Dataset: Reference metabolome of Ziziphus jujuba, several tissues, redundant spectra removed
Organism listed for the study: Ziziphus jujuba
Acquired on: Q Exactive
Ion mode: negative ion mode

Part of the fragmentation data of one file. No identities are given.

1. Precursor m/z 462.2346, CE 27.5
59.0138/4.5%
61.9883/100.0%
271.0243/1.4%
300.0274/2.1%

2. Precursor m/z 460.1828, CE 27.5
59.0138/11.3%
61.9883/100.0%

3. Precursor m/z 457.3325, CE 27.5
59.0138/0.6%
61.9884/1.0%
125.0608/0.8%
413.3429/1.3%
457.3320/100.0%

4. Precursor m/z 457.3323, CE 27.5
60.9932/1.2%
395.3338/0.8%
457.3325/100.0%

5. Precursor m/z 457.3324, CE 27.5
61.9882/0.7%
457.3322/100.0%

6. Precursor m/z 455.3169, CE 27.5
61.9884/1.3%
455.3146/100.0%

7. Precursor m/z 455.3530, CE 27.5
455.3531/100.0%

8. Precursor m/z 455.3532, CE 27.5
455.3530/100.0%

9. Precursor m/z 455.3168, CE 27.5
365.2846/1.0%
381.3159/1.0%
455.3159/100.0%

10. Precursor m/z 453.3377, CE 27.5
453.3376/100.0%

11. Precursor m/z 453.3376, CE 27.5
61.9882/0.5%
453.3376/100.0%

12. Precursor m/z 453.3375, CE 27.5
69.4877/1.0%
453.3376/100.0%

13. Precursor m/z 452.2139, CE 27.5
59.0138/2.2%
61.9884/100.0%

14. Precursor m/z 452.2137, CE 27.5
59.0138/6.0%
61.9883/100.0%
204.0662/1.4%

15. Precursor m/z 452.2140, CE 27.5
59.0138/1.6%
61.9883/100.0%

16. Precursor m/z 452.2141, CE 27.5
59.0138/1.5%
61.9883/100.0%

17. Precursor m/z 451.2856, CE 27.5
61.9881/0.9%
69.7052/1.6%
451.2836/100.0%

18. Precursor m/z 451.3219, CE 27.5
451.3216/100.0%

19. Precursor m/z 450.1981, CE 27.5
59.0138/7.4%
61.9883/100.0%
71.0139/1.2%
109.0297/1.0%
123.0454/3.2%
125.0247/4.9%
126.0279/1.4%
151.0039/1.6%
153.0201/1.2%
153.0560/4.1%
259.0615/2.0%
260.0646/3.5%
269.0450/1.1%
270.0488/3.4%
287.0556/1.0%
288.0593/2.6%

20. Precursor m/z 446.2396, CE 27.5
59.0138/4.5%
61.9883/100.0%
78.9591/19.3%
149.0011/8.5%
179.0116/1.4%
400.2921/1.9%
431.1033/1.7%

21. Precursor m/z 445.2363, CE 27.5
59.0152/1.4%
78.9557/4.3%
78.9609/13.2%
110.9789/1.4%
110.9874/10.9%
111.0471/1.8%
167.0117/14.8%
185.0221/3.3%
219.0661/1.3%
263.0912/1.7%
277.2172/100.0%
278.2207/10.6%
317.1399/1.5%
445.2353/23.5%

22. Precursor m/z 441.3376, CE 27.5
61.9883/1.1%
125.0612/1.0%
207.0676/0.5%
219.0663/1.3%
233.0829/0.7%
355.1913/0.5%
357.1682/0.5%
441.3374/100.0%

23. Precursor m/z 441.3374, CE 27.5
69.5370/1.1%
441.3371/100.0%

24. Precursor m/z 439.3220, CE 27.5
439.3217/100.0%

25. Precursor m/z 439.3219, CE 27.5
69.4109/1.8%
423.2909/3.1%
424.2927/0.5%
439.3218/100.0%

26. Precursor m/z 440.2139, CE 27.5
59.0138/1.9%
61.9883/100.0%

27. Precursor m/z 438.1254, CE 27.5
61.9883/100.0%

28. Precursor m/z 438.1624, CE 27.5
59.0138/1.7%
61.9883/100.0%
88.9881/1.1%

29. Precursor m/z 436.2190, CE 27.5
59.0138/1.7%
61.9883/100.0%
69.7684/1.6%

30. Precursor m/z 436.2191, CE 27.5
59.0138/4.5%
61.9883/100.0%
71.0140/1.8%
124.0173/1.2%
125.0250/3.2%
126.0285/1.3%
133.0297/2.7%
135.0458/2.4%
137.0248/1.1%
148.0535/1.2%
149.9961/2.3%
150.9997/1.3%
160.0169/1.5%
161.0246/3.8%
168.0066/3.3%
169.0102/2.2%
179.0355/1.3%
203.1080/1.6%
229.0873/1.4%
231.1025/1.0%
257.0819/2.2%
275.0927/2.4%
317.1032/2.5%
323.0768/1.1%
340.0805/2.0%
347.1137/1.8%
377.1245/4.2%

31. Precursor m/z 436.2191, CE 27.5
59.0138/2.0%
61.9883/100.0%
133.0299/1.2%

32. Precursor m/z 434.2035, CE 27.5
59.0138/5.1%
61.9883/100.0%

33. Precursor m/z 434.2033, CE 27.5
59.0138/6.4%
61.9883/100.0%
71.0138/1.3%
93.0348/1.4%
107.0142/1.4%
109.0297/1.1%
119.0505/4.8%
120.0538/2.7%
139.0403/1.0%
151.0039/5.5%
152.0071/2.5%
153.0196/1.8%
169.0507/1.2%
271.0613/6.3%
272.0645/13.6%
273.0674/1.3%

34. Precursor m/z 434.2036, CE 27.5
59.0138/1.7%
61.9883/100.0%
69.6993/1.3%

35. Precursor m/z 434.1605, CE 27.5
59.0137/1.8%
61.9883/100.0%
70.0369/1.5%
100.0043/1.0%

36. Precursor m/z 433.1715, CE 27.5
57.0344/3.6%
59.0138/37.0%
71.0139/28.2%
72.9931/6.0%
73.0295/4.7%
75.0088/19.4%
85.0296/26.5%
87.0088/8.3%
89.0245/9.9%
95.0139/6.4%
99.0089/11.1%
101.0245/5.8%
108.0218/3.0%
113.0246/32.1%
121.1028/4.9%
145.0509/2.9%
152.0119/3.6%
161.0458/3.5%
165.0923/4.3%
167.0350/8.4%
175.0246/3.9%
183.1027/22.0%
225.1500/5.6%
249.0611/9.4%
267.0721/10.4%
387.2021/6.1%
415.1567/2.8%
433.1674/100.0%

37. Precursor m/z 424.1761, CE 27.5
59.0138/1.7%
61.9883/100.0%

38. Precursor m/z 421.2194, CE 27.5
130.0876/100.0%
131.0911/3.5%

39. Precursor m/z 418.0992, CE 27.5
59.0138/4.1%
61.9883/100.0%
71.0139/1.4%

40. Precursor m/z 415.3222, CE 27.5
59.0138/0.6%
61.9882/0.9%
415.3220/100.0%

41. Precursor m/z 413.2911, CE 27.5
59.0138/100.0%

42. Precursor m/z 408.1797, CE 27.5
59.0138/2.1%
61.9883/100.0%

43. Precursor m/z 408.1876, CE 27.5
59.0138/4.6%
61.9883/100.0%
161.0244/1.0%

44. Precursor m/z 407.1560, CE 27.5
57.0345/4.3%
59.0138/98.1%
71.0139/28.9%
72.9932/6.6%
73.0296/4.6%
75.0088/23.5%
83.0139/3.1%
85.0296/29.1%
87.0089/10.8%
89.0245/8.4%
95.0139/7.9%
97.0660/3.9%
99.0089/10.3%
101.0245/6.9%
103.0036/3.2%
113.0247/36.2%
117.0198/4.2%
157.0872/23.2%
175.0252/3.8%
231.0512/4.2%
249.0615/66.7%
250.0652/3.7%
267.0719/22.3%
309.0826/9.0%
347.1710/8.5%
365.1821/13.4%
389.1449/8.0%
407.1535/100.0%

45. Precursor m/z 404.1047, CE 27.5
61.9883/100.0%

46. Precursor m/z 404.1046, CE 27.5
61.9883/100.0%

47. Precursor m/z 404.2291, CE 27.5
59.0138/1.4%
61.9883/100.0%
361.1591/1.4%

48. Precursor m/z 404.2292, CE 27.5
59.0137/1.3%
61.9883/100.0%

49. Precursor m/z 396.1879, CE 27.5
59.0138/1.0%
61.9883/100.0%
69.9905/1.1%

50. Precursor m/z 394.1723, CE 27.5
59.0138/3.8%
61.9883/100.0%
161.0249/1.0%

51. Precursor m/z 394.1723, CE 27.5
59.0138/8.0%
61.9883/100.0%
161.0246/1.2%
